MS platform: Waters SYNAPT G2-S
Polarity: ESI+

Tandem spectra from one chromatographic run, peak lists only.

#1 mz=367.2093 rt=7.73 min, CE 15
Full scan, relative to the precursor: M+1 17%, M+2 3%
data = [
    (239.164, 1),
    (293.172, 1),
    (367.209, 100)
]

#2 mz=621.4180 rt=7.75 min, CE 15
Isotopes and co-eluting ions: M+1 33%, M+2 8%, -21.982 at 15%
data = [
    (255.213, 1),
    (621.418, 100)
]

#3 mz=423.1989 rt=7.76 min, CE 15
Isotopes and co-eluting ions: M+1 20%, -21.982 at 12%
data = [
    (103.055, 17),
    (115.078, 20),
    (121.029, 31),
    (131.111, 15),
    (147.119, 20),
    (177.088, 15),
    (222.104, 18),
    (293.736, 23),
    (323.187, 16),
    (349.115, 16),
    (362.924, 22),
    (367.373, 22),
    (383.172, 36),
    (407.320, 19),
    (408.274, 17),
    (408.331, 19),
    (409.108, 20),
    (423.197, 100)
]

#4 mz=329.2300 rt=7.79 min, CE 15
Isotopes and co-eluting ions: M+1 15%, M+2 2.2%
data = [
    (109.100, 2),
    (189.922, 1),
    (208.889, 1),
    (225.995, 1),
    (227.055, 1),
    (230.032, 1),
    (251.110, 1),
    (254.249, 8),
    (255.255, 2),
    (268.262, 1),
    (279.345, 1),
    (284.866, 1),
    (290.845, 1),
    (296.961, 1),
    (297.074, 1),
    (303.907, 1),
    (312.253, 2),
    (329.230, 100)
]

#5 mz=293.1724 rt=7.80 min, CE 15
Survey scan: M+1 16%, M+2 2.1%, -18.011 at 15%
data = [
    (105.070, 100),
    (108.055, 50),
    (110.104, 57),
    (121.063, 60),
    (127.967, 67),
    (131.087, 76),
    (141.070, 49),
    (146.059, 51),
    (156.979, 52),
    (163.149, 70),
    (167.086, 50),
    (169.011, 51),
    (170.998, 81),
    (176.150, 55),
    (195.082, 68),
    (197.097, 58),
    (248.990, 77),
    (281.047, 51)
]

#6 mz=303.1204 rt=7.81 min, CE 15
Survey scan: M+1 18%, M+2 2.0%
data = [
    (113.060, 59),
    (115.054, 55),
    (119.087, 66),
    (124.901, 61),
    (128.063, 65),
    (131.087, 54),
    (136.078, 79),
    (142.068, 89),
    (146.998, 65),
    (161.093, 94),
    (164.109, 60),
    (173.095, 57),
    (193.098, 68),
    (212.237, 100),
    (213.047, 61),
    (249.072, 56),
    (257.092, 58),
    (303.119, 78)
]

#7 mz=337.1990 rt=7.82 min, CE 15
data = [
    (128.985, 11),
    (130.073, 12),
    (133.100, 12),
    (140.989, 12),
    (152.040, 9),
    (153.090, 20),
    (158.102, 12),
    (160.994, 13),
    (170.992, 11),
    (181.079, 12),
    (214.159, 13),
    (224.104, 11),
    (226.087, 14),
    (233.098, 10),
    (272.060, 11),
    (273.221, 13),
    (313.101, 15),
    (337.198, 100)
]

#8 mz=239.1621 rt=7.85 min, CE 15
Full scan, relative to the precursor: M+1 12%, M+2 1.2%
data = [
    (104.050, 53),
    (104.952, 72),
    (106.009, 51),
    (118.064, 43),
    (119.085, 86),
    (156.093, 52),
    (156.104, 45),
    (157.100, 50),
    (165.069, 99),
    (180.818, 45),
    (197.040, 65),
    (198.144, 61),
    (210.047, 51),
    (225.068, 100),
    (225.075, 68),
    (226.066, 53),
    (230.910, 45),
    (239.164, 44)
]

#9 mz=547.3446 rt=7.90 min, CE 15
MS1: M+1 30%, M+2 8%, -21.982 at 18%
data = [
    (121.015, 2),
    (126.054, 3),
    (181.067, 2),
    (187.060, 2),
    (192.037, 2),
    (268.302, 5),
    (290.132, 2),
    (327.239, 2),
    (329.206, 2),
    (363.093, 2),
    (365.288, 3),
    (405.223, 2),
    (468.300, 2),
    (487.317, 2),
    (487.329, 5),
    (488.319, 2),
    (488.336, 2),
    (547.345, 100)
]

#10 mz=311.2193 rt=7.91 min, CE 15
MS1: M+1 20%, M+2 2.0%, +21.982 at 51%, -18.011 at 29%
data = [
    (100.972, 37),
    (122.975, 34),
    (124.990, 53),
    (136.991, 37),
    (140.004, 28),
    (167.088, 38),
    (169.121, 27),
    (179.111, 45),
    (193.121, 31),
    (205.139, 28),
    (229.052, 37),
    (240.129, 52),
    (267.153, 34),
    (270.102, 28),
    (273.138, 34),
    (281.199, 37),
    (295.222, 32),
    (311.219, 100)
]

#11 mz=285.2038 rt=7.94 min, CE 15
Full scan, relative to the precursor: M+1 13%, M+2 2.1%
data = [
    (268.300, 1),
    (285.204, 100)
]

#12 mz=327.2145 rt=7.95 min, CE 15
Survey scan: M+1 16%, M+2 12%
data = [
    (116.062, 2),
    (127.009, 2),
    (144.979, 2),
    (153.067, 2),
    (159.118, 4),
    (169.101, 2),
    (173.096, 4),
    (179.072, 2),
    (180.870, 2),
    (181.070, 3),
    (185.135, 2),
    (188.144, 2),
    (195.116, 2),
    (221.060, 2),
    (263.165, 2),
    (269.305, 2),
    (287.264, 2),
    (327.215, 100)
]

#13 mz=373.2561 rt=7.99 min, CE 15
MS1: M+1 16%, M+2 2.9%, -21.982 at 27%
data = [
    (105.070, 1),
    (107.086, 1),
    (119.085, 1),
    (131.072, 1),
    (131.087, 1),
    (161.061, 1),
    (189.194, 1),
    (203.930, 1),
    (255.230, 1),
    (269.265, 1),
    (303.058, 1),
    (304.800, 1),
    (305.854, 1),
    (342.030, 1),
    (347.111, 1),
    (355.283, 1),
    (370.821, 1),
    (373.256, 100)
]

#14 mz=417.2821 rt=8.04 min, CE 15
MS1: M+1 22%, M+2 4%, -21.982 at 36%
data = [
    (103.040, 21),
    (105.033, 100),
    (137.061, 31),
    (141.077, 15),
    (149.061, 32),
    (202.963, 20),
    (203.257, 13),
    (234.099, 15),
    (238.098, 16),
    (255.230, 15),
    (317.211, 14),
    (321.109, 14),
    (327.097, 31),
    (358.294, 16),
    (359.194, 18),
    (360.253, 17),
    (398.271, 20),
    (417.285, 13)
]

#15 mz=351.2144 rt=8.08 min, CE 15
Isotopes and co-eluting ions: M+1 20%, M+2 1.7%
data = [
    (143.085, 4),
    (178.181, 2),
    (199.027, 2),
    (203.088, 2),
    (208.090, 2),
    (209.133, 1),
    (212.153, 2),
    (219.005, 1),
    (221.029, 2),
    (235.110, 2),
    (268.104, 2),
    (288.805, 1),
    (296.293, 2),
    (307.106, 3),
    (311.184, 2),
    (336.077, 2),
    (336.206, 2),
    (351.214, 100)
]

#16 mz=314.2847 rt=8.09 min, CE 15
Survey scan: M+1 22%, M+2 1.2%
data = [
    (109.102, 7),
    (111.983, 4),
    (121.128, 3),
    (122.098, 3),
    (130.076, 4),
    (131.087, 7),
    (133.065, 3),
    (144.084, 3),
    (147.102, 4),
    (149.062, 6),
    (155.081, 4),
    (158.097, 4),
    (159.118, 5),
    (173.095, 3),
    (199.147, 3),
    (211.112, 4),
    (282.111, 5),
    (314.285, 100)
]

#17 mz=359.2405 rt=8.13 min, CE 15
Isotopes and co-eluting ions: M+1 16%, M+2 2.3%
data = [
    (359.240, 100)
]

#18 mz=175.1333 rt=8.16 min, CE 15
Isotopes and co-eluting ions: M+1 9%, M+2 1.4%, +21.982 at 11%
data = [
    (108.073, 61),
    (117.069, 79),
    (121.099, 60),
    (129.070, 68),
    (132.056, 100),
    (133.103, 79),
    (134.095, 97),
    (135.015, 54),
    (145.061, 86),
    (146.058, 94),
    (146.084, 50),
    (147.104, 94),
    (149.024, 54),
    (150.045, 97),
    (150.102, 61)
]

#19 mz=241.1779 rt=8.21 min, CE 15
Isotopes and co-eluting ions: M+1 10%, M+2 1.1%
data = [
    (105.073, 10),
    (115.053, 13),
    (119.088, 14),
    (126.098, 11),
    (128.063, 13),
    (131.957, 12),
    (148.004, 12),
    (153.066, 18),
    (156.089, 15),
    (166.013, 12),
    (167.008, 10),
    (191.069, 10),
    (195.119, 11),
    (197.136, 17),
    (198.109, 12),
    (209.115, 10),
    (213.124, 19),
    (241.176, 100)
]

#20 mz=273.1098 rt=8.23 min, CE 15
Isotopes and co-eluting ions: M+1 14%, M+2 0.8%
data = [
    (105.072, 66),
    (147.080, 47),
    (165.068, 57),
    (175.062, 100),
    (177.151, 74),
    (179.084, 68),
    (180.082, 64),
    (187.075, 66),
    (202.077, 53),
    (202.088, 48),
    (211.061, 47),
    (214.055, 63),
    (227.081, 73),
    (229.104, 90),
    (240.095, 79),
    (241.086, 49),
    (241.193, 57),
    (273.113, 78)
]

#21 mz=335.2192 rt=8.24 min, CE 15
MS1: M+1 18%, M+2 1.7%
data = [
    (105.071, 32),
    (137.096, 21),
    (149.096, 17),
    (178.078, 18),
    (211.101, 37),
    (214.083, 17),
    (239.200, 21),
    (241.271, 100),
    (241.281, 27),
    (242.277, 70),
    (263.203, 19),
    (265.161, 18),
    (276.197, 20),
    (305.329, 26),
    (307.283, 22),
    (319.306, 24),
    (321.181, 21),
    (335.218, 91)
]

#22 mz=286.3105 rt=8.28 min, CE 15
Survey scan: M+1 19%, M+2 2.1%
data = [
    (107.085, 31),
    (109.101, 28),
    (123.983, 18),
    (128.063, 27),
    (142.078, 28),
    (155.087, 16),
    (160.085, 19),
    (163.078, 19),
    (167.085, 18),
    (183.118, 18),
    (220.128, 23),
    (229.157, 21),
    (243.170, 17),
    (243.215, 23),
    (248.066, 26),
    (268.300, 34),
    (269.160, 32),
    (286.308, 100)
]

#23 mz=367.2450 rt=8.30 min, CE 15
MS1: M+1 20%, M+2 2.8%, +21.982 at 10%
data = [
    (139.009, 45),
    (147.080, 37),
    (164.965, 32),
    (166.105, 36),
    (171.064, 31),
    (185.012, 37),
    (228.091, 38),
    (237.168, 43),
    (240.270, 34),
    (248.150, 32),
    (263.146, 51),
    (268.264, 56),
    (283.264, 65),
    (293.065, 34),
    (321.239, 36),
    (326.967, 62),
    (329.214, 44),
    (367.245, 100)
]

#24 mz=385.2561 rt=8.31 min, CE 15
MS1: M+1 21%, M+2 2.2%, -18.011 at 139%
data = [
    (116.039, 50),
    (135.117, 34),
    (145.151, 33),
    (149.093, 37),
    (157.103, 63),
    (174.087, 41),
    (223.030, 100),
    (245.081, 35),
    (261.156, 42),
    (282.105, 35),
    (320.132, 35),
    (331.131, 33),
    (344.111, 37),
    (344.225, 43),
    (345.200, 72),
    (345.206, 50),
    (352.211, 66),
    (385.254, 74)
]

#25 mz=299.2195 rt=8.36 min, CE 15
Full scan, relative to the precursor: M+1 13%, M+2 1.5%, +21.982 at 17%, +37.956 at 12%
data = [
    (115.055, 49),
    (119.087, 67),
    (133.101, 56),
    (147.080, 83),
    (168.099, 52),
    (169.101, 90),
    (171.083, 61),
    (171.121, 58),
    (188.112, 50),
    (190.079, 66),
    (190.100, 61),
    (206.999, 51),
    (217.888, 62),
    (221.010, 53),
    (223.046, 50),
    (259.167, 60),
    (259.173, 100),
    (266.022, 60)
]

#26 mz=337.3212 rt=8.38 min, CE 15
data = [
    (111.043, 2),
    (120.058, 1),
    (196.045, 1),
    (197.098, 2),
    (237.071, 2),
    (252.095, 2),
    (265.127, 2),
    (273.189, 2),
    (289.125, 2),
    (294.099, 1),
    (295.052, 1),
    (299.168, 1),
    (299.196, 2),
    (300.173, 3),
    (321.179, 1),
    (322.151, 2),
    (335.803, 2),
    (337.322, 100)
]

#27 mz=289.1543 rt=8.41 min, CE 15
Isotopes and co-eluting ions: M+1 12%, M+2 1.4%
data = [
    (114.061, 70),
    (154.076, 48),
    (169.007, 45),
    (171.118, 100),
    (172.114, 48),
    (173.135, 61),
    (177.028, 92),
    (182.915, 61),
    (183.163, 47),
    (195.932, 50),
    (219.955, 47),
    (231.175, 53),
    (237.130, 48),
    (254.199, 72),
    (259.969, 45),
    (262.823, 50),
    (274.338, 44),
    (281.167, 44)
]

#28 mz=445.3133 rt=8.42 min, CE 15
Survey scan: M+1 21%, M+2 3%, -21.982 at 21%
data = [
    (149.024, 4),
    (267.135, 2),
    (399.271, 6),
    (445.313, 100)
]

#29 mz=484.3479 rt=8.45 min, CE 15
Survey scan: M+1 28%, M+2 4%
data = [
    (105.034, 100),
    (115.077, 43),
    (121.101, 54),
    (140.093, 45),
    (143.120, 39),
    (173.026, 66),
    (173.054, 65),
    (187.007, 46),
    (206.824, 39),
    (207.076, 37),
    (263.138, 42),
    (296.299, 53),
    (308.293, 78),
    (317.006, 45),
    (350.062, 40),
    (374.199, 44),
    (450.037, 39),
    (451.228, 42)
]

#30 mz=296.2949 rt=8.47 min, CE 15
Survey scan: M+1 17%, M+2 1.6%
data = [
    (109.101, 1),
    (296.295, 100)
]

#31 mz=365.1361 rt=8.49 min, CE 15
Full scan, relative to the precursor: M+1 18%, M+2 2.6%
data = [
    (106.065, 1),
    (110.067, 1),
    (112.990, 1),
    (114.988, 1),
    (140.002, 1),
    (156.978, 1),
    (170.994, 1),
    (175.112, 1),
    (185.010, 1),
    (197.048, 1),
    (305.248, 1),
    (321.242, 1),
    (321.717, 1),
    (324.326, 1),
    (325.153, 1),
    (327.188, 1),
    (331.889, 1),
    (365.136, 100)
]

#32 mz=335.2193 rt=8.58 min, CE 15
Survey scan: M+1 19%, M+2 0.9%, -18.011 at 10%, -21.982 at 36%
data = [
    (105.035, 20),
    (121.029, 44),
    (122.035, 19),
    (134.974, 75),
    (135.981, 94),
    (136.970, 54),
    (136.990, 75),
    (138.985, 19),
    (160.930, 67),
    (165.021, 18),
    (176.985, 18),
    (192.979, 39),
    (194.972, 18),
    (237.005, 17),
    (265.039, 17),
    (293.032, 54),
    (295.027, 28),
    (335.219, 100)
]

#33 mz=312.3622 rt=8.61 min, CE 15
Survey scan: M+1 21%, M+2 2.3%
data = [
    (128.061, 1),
    (173.137, 1),
    (312.362, 100)
]

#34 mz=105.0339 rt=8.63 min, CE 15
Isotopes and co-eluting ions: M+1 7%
data = [
    (103.179, 100)
]

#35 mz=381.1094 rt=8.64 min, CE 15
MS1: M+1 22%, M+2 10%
data = [
    (121.026, 41),
    (123.116, 47),
    (134.103, 42),
    (167.086, 45),
    (170.994, 46),
    (193.019, 48),
    (209.033, 41),
    (211.148, 54),
    (217.158, 42),
    (223.077, 48),
    (229.045, 50),
    (243.118, 42),
    (243.199, 41),
    (255.981, 38),
    (295.047, 100),
    (339.156, 54),
    (339.162, 39),
    (365.213, 76)
]

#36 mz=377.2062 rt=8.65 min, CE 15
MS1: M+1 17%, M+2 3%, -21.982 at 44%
data = [
    (129.103, 43),
    (145.101, 63),
    (148.988, 43),
    (151.004, 47),
    (170.997, 52),
    (171.068, 89),
    (197.035, 43),
    (199.110, 44),
    (241.053, 46),
    (255.173, 46),
    (269.213, 53),
    (277.155, 43),
    (287.265, 63),
    (320.151, 60),
    (320.174, 56),
    (336.256, 48),
    (339.191, 100),
    (346.253, 65)
]

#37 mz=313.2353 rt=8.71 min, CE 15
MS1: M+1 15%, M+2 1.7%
data = [
    (121.030, 10),
    (122.974, 19),
    (145.103, 5),
    (149.024, 100),
    (150.026, 21),
    (150.970, 16),
    (178.964, 56),
    (199.151, 4),
    (276.054, 9),
    (313.233, 26)
]

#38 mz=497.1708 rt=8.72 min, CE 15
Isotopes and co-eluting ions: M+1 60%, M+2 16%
data = [
    (105.070, 86),
    (112.990, 29),
    (121.014, 35),
    (121.063, 52),
    (121.068, 100),
    (133.087, 23),
    (135.034, 21),
    (147.082, 53),
    (149.048, 45),
    (155.182, 24),
    (209.136, 24),
    (227.199, 64),
    (228.205, 52),
    (229.204, 26),
    (271.152, 29),
    (274.164, 21),
    (384.438, 40),
    (412.337, 19)
]

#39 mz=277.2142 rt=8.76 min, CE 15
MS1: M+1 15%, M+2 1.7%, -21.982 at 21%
data = [
    (121.029, 24),
    (149.024, 100),
    (150.028, 6),
    (201.045, 4),
    (277.215, 5)
]

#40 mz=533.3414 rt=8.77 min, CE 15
data = [
    (111.043, 39),
    (119.085, 55),
    (149.093, 52),
    (192.981, 33),
    (213.027, 36),
    (233.186, 29),
    (233.195, 60),
    (287.144, 37),
    (296.296, 30),
    (407.203, 29),
    (447.389, 49),
    (465.244, 54),
    (495.265, 51),
    (496.074, 33),
    (507.776, 36),
    (524.033, 33),
    (533.336, 29),
    (533.347, 100)
]

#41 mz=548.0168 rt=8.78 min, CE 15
data = [
    (104.072, 26),
    (119.016, 17),
    (121.015, 22),
    (134.993, 29),
    (137.010, 26),
    (149.045, 63),
    (165.040, 28),
    (177.077, 28),
    (187.062, 35),
    (193.074, 17),
    (207.084, 19),
    (215.091, 29),
    (312.782, 94),
    (382.315, 49),
    (400.323, 43),
    (418.334, 100),
    (419.337, 38),
    (429.362, 23)
]

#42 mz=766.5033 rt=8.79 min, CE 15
data = [
    (119.085, 60),
    (141.055, 44),
    (144.076, 39),
    (318.250, 45),
    (351.157, 47),
    (367.231, 41),
    (407.179, 40),
    (417.140, 41),
    (460.702, 40),
    (522.133, 52),
    (580.304, 45),
    (638.277, 51),
    (690.157, 65),
    (700.278, 44),
    (701.376, 46),
    (748.406, 60),
    (758.484, 48),
    (766.511, 100)
]

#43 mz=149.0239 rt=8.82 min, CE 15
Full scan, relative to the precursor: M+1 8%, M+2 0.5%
data = [
    (101.032, 28),
    (102.931, 64),
    (109.083, 20),
    (111.025, 25),
    (111.141, 26),
    (114.029, 25),
    (116.092, 28),
    (119.988, 31),
    (121.030, 100),
    (124.083, 24),
    (127.063, 23),
    (127.827, 28),
    (127.835, 20),
    (132.085, 20),
    (133.030, 20),
    (137.111, 36),
    (138.021, 20),
    (149.022, 27)
]

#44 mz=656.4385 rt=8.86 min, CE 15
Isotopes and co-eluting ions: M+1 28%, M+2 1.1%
data = [
    (108.877, 44),
    (131.070, 41),
    (133.087, 46),
    (162.962, 44),
    (247.206, 46),
    (299.051, 35),
    (397.238, 54),
    (407.196, 45),
    (429.211, 37),
    (429.885, 100),
    (434.949, 56),
    (451.228, 36),
    (453.947, 97),
    (474.930, 66),
    (486.294, 40),
    (508.076, 33),
    (523.228, 35),
    (650.408, 70)
]

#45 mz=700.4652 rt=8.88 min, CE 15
data = [
    (109.059, 44),
    (133.086, 56),
    (222.097, 53),
    (227.201, 100),
    (341.269, 40),
    (352.218, 46),
    (355.073, 47),
    (383.220, 70),
    (435.956, 57),
    (445.116, 54),
    (508.268, 39),
    (516.167, 46),
    (521.179, 46),
    (617.383, 52),
    (628.878, 56),
    (693.958, 51),
    (695.428, 61),
    (700.472, 56)
]

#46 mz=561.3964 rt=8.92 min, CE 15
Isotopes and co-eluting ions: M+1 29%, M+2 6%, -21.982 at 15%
data = [
    (109.104, 1),
    (166.092, 1),
    (196.099, 1),
    (196.879, 1),
    (240.027, 1),
    (255.200, 1),
    (341.315, 1),
    (345.237, 1),
    (354.886, 1),
    (380.862, 1),
    (416.147, 1),
    (423.832, 1),
    (425.363, 1),
    (506.397, 1),
    (520.128, 1),
    (524.756, 1),
    (544.511, 1),
    (561.396, 100)
]

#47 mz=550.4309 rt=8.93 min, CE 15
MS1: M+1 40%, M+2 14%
data = [
    (121.014, 19),
    (137.008, 9),
    (147.030, 10),
    (149.046, 22),
    (163.024, 8),
    (177.075, 25),
    (187.061, 9),
    (193.072, 11),
    (207.033, 9),
    (215.093, 29),
    (370.317, 8),
    (371.298, 10),
    (382.314, 12),
    (400.324, 32),
    (418.334, 81),
    (419.337, 23),
    (420.338, 12),
    (550.431, 100)
]

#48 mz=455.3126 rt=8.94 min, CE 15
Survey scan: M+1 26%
data = [
    (103.057, 15),
    (117.018, 13),
    (118.998, 62),
    (119.086, 24),
    (121.065, 23),
    (135.030, 100),
    (137.008, 22),
    (137.028, 18),
    (151.025, 41),
    (153.028, 13),
    (173.095, 13),
    (231.082, 55),
    (259.061, 17),
    (275.110, 73),
    (354.366, 17),
    (399.272, 27),
    (439.311, 22),
    (455.311, 28)
]

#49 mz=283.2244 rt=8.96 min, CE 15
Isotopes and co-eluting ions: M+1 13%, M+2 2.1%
data = [
    (107.085, 10),
    (115.056, 7),
    (117.070, 8),
    (131.086, 7),
    (134.099, 7),
    (140.953, 6),
    (149.134, 6),
    (149.897, 7),
    (173.133, 7),
    (174.861, 6),
    (174.932, 8),
    (176.862, 6),
    (185.133, 6),
    (197.134, 6),
    (215.893, 15),
    (222.053, 7),
    (266.155, 7),
    (283.225, 100)
]

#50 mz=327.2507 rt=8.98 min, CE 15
data = [
    (107.086, 1),
    (117.960, 1),
    (119.087, 2),
    (133.030, 1),
    (151.053, 1),
    (151.150, 1),
    (152.062, 1),
    (153.068, 1),
    (169.159, 1),
    (173.094, 1),
    (186.226, 2),
    (215.025, 1),
    (227.090, 1),
    (228.096, 1),
    (232.123, 1),
    (233.033, 1),
    (253.102, 1),
    (327.250, 100)
]

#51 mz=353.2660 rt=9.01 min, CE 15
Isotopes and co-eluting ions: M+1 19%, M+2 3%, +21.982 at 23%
data = [
    (103.077, 24),
    (126.985, 14),
    (155.087, 22),
    (170.997, 34),
    (199.091, 18),
    (215.070, 20),
    (221.104, 25),
    (222.941, 17),
    (232.086, 19),
    (252.965, 14),
    (266.997, 29),
    (270.946, 27),
    (279.232, 17),
    (280.261, 17),
    (313.192, 21),
    (313.216, 100),
    (314.213, 16),
    (340.246, 15)
]

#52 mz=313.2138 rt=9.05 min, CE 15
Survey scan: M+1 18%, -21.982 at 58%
data = [
    (105.070, 1),
    (107.088, 1),
    (121.064, 1),
    (145.101, 1),
    (147.115, 1),
    (148.993, 1),
    (168.094, 1),
    (179.083, 1),
    (188.119, 1),
    (215.088, 1),
    (216.099, 1),
    (225.072, 1),
    (229.159, 1),
    (235.147, 1),
    (239.089, 1),
    (251.030, 1),
    (253.197, 1),
    (313.213, 100)
]

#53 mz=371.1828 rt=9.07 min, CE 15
data = [
    (103.055, 5),
    (121.065, 35),
    (122.069, 6),
    (147.078, 6),
    (165.092, 16),
    (249.109, 15),
    (250.970, 8),
    (266.997, 8),
    (267.002, 10),
    (267.999, 6),
    (331.225, 100),
    (332.224, 10),
    (332.231, 7),
    (371.183, 5)
]

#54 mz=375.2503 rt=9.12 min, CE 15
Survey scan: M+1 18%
data = [
    (131.086, 1),
    (136.995, 1),
    (149.023, 1),
    (174.068, 1),
    (230.109, 1),
    (248.105, 1),
    (249.109, 1),
    (250.106, 1),
    (255.178, 1),
    (290.965, 1),
    (331.280, 1),
    (332.219, 1),
    (333.234, 1),
    (334.116, 1),
    (335.153, 1),
    (337.049, 1),
    (356.198, 1),
    (375.251, 100)
]

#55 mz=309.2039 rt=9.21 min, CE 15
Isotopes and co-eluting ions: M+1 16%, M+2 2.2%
data = [
    (109.103, 73),
    (121.102, 85),
    (137.097, 71),
    (141.070, 44),
    (145.100, 61),
    (166.077, 52),
    (183.120, 60),
    (189.164, 49),
    (211.058, 74),
    (225.071, 48),
    (250.071, 47),
    (250.969, 46),
    (267.000, 73),
    (267.173, 60),
    (268.999, 49),
    (280.106, 58),
    (281.211, 50),
    (309.207, 100)
]

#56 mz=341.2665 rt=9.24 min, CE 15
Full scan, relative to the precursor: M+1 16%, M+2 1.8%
data = [
    (340.289, 1),
    (341.267, 100)
]

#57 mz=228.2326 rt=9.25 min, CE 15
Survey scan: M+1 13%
data = [
    (100.958, 2),
    (121.925, 2),
    (133.969, 2),
    (135.053, 5),
    (150.112, 2),
    (156.082, 2),
    (163.003, 2),
    (167.081, 3),
    (169.097, 2),
    (170.086, 4),
    (181.069, 2),
    (194.995, 3),
    (197.120, 3),
    (202.079, 3),
    (210.052, 2),
    (215.083, 2),
    (226.086, 2),
    (228.233, 100)
]

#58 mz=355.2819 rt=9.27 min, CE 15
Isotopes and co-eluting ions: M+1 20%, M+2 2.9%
data = [
    (120.083, 1),
    (153.070, 1),
    (250.969, 1),
    (267.001, 1),
    (313.215, 1),
    (315.227, 3),
    (317.206, 1),
    (324.983, 1),
    (355.282, 100)
]

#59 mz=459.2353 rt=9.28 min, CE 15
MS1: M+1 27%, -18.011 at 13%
data = [
    (140.873, 9),
    (155.039, 11),
    (162.098, 9),
    (164.085, 10),
    (207.033, 100),
    (209.011, 14),
    (215.143, 11),
    (225.047, 9),
    (238.918, 8),
    (263.124, 9),
    (265.021, 7),
    (280.138, 15),
    (281.052, 25),
    (309.206, 10),
    (351.192, 9),
    (359.706, 9),
    (403.231, 10),
    (421.232, 17)
]

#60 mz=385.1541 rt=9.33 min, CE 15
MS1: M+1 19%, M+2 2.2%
data = [
    (385.293, 100)
]

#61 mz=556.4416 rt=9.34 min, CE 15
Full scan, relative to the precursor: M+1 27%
data = [
    (117.070, 57),
    (134.172, 56),
    (139.040, 52),
    (156.105, 49),
    (167.086, 50),
    (207.035, 60),
    (208.029, 53),
    (223.065, 60),
    (252.966, 54),
    (268.000, 62),
    (268.999, 64),
    (271.155, 54),
    (357.065, 56),
    (358.065, 75),
    (359.190, 100),
    (454.892, 75),
    (527.046, 63),
    (539.287, 62)
]

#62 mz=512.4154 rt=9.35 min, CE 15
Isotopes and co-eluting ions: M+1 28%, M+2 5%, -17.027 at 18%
data = [
    (103.985, 73),
    (130.994, 73),
    (184.887, 96),
    (208.083, 71),
    (232.106, 73),
    (256.147, 100),
    (263.164, 73),
    (270.301, 89),
    (283.228, 69),
    (301.277, 73),
    (301.907, 71),
    (302.240, 76),
    (312.220, 73),
    (372.257, 71),
    (375.185, 69),
    (378.260, 71),
    (381.099, 69),
    (400.133, 71)
]

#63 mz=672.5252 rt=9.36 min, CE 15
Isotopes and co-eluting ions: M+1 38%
data = [
    (119.013, 43),
    (125.098, 70),
    (155.139, 40),
    (172.099, 41),
    (210.117, 39),
    (297.238, 94),
    (311.255, 100),
    (312.257, 79),
    (347.204, 40),
    (427.307, 38),
    (433.286, 38),
    (450.681, 48),
    (512.653, 44),
    (517.974, 37),
    (611.447, 46),
    (613.343, 38),
    (657.312, 44),
    (657.444, 74)
]

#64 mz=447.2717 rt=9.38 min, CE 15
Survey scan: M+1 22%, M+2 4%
data = [
    (149.025, 1),
    (241.056, 1),
    (242.064, 4),
    (243.070, 1),
    (256.079, 2),
    (257.087, 3),
    (258.094, 3),
    (268.042, 1),
    (284.075, 10),
    (285.077, 1),
    (321.130, 1),
    (361.158, 1),
    (393.125, 2),
    (433.156, 1),
    (447.272, 100)
]

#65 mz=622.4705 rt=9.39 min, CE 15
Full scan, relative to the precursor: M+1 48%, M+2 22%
data = [
    (115.094, 17),
    (118.999, 10),
    (133.014, 10),
    (135.030, 15),
    (137.010, 8),
    (149.045, 6),
    (151.026, 9),
    (173.046, 28),
    (177.078, 7),
    (249.116, 9),
    (382.314, 11),
    (400.324, 22),
    (401.329, 8),
    (443.337, 12),
    (490.374, 26),
    (491.375, 9),
    (532.421, 8),
    (622.472, 100)
]

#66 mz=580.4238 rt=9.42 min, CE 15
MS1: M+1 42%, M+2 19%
data = [
    (147.067, 30),
    (147.119, 33),
    (149.097, 25),
    (173.046, 52),
    (174.045, 23),
    (207.069, 27),
    (208.074, 33),
    (209.079, 23),
    (255.232, 38),
    (282.279, 100),
    (400.318, 43),
    (400.328, 26),
    (449.286, 61),
    (460.360, 25),
    (491.378, 29),
    (563.560, 24),
    (580.416, 41),
    (580.428, 52)
]

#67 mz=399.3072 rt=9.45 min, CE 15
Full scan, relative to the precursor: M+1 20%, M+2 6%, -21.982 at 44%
data = [
    (105.071, 1),
    (115.055, 1),
    (118.034, 1),
    (133.013, 1),
    (159.051, 1),
    (261.189, 1),
    (283.264, 2),
    (284.104, 1),
    (296.293, 1),
    (346.060, 1),
    (373.155, 1),
    (399.308, 100)
]

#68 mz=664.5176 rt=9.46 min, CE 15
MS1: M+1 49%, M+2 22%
data = [
    (115.094, 19),
    (137.009, 5),
    (143.089, 7),
    (147.029, 7),
    (149.046, 13),
    (165.040, 9),
    (171.121, 15),
    (177.077, 15),
    (187.061, 9),
    (215.093, 24),
    (216.096, 6),
    (233.103, 7),
    (400.326, 12),
    (429.359, 7),
    (485.382, 7),
    (532.420, 12),
    (533.425, 5),
    (664.517, 100)
]

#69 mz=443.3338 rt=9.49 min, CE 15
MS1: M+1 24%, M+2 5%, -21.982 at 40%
data = [
    (147.069, 1),
    (149.026, 3),
    (149.042, 1),
    (177.075, 1),
    (207.032, 1),
    (217.156, 1),
    (267.000, 1),
    (293.071, 2),
    (324.985, 1),
    (341.021, 4),
    (343.264, 2),
    (344.663, 2),
    (346.242, 1),
    (367.306, 1),
    (412.319, 1),
    (426.321, 1),
    (427.303, 1),
    (443.334, 100)
]

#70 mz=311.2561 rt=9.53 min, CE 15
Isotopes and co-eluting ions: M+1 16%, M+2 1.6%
data = [
    (311.256, 100)
]

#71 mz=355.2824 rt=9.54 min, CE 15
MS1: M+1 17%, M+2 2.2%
data = [
    (355.282, 100)
]

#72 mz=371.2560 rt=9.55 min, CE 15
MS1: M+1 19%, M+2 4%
data = [
    (131.089, 13),
    (166.073, 12),
    (204.067, 11),
    (248.989, 12),
    (249.987, 14),
    (250.967, 35),
    (251.970, 42),
    (255.234, 27),
    (265.019, 17),
    (266.017, 11),
    (266.999, 100),
    (268.000, 37),
    (268.996, 10),
    (271.203, 10),
    (281.048, 19),
    (327.228, 9),
    (331.269, 11),
    (355.067, 28)
]

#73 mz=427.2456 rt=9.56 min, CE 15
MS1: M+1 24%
data = [
    (169.121, 18),
    (184.168, 14),
    (191.141, 14),
    (201.124, 26),
    (282.773, 14),
    (292.060, 17),
    (301.141, 44),
    (302.141, 27),
    (308.265, 14),
    (311.295, 41),
    (315.119, 15),
    (317.132, 28),
    (317.142, 15),
    (368.283, 14),
    (409.327, 14),
    (410.267, 15),
    (427.240, 51),
    (427.250, 100)
]

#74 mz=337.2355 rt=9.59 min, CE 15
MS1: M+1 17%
data = [
    (337.235, 100)
]
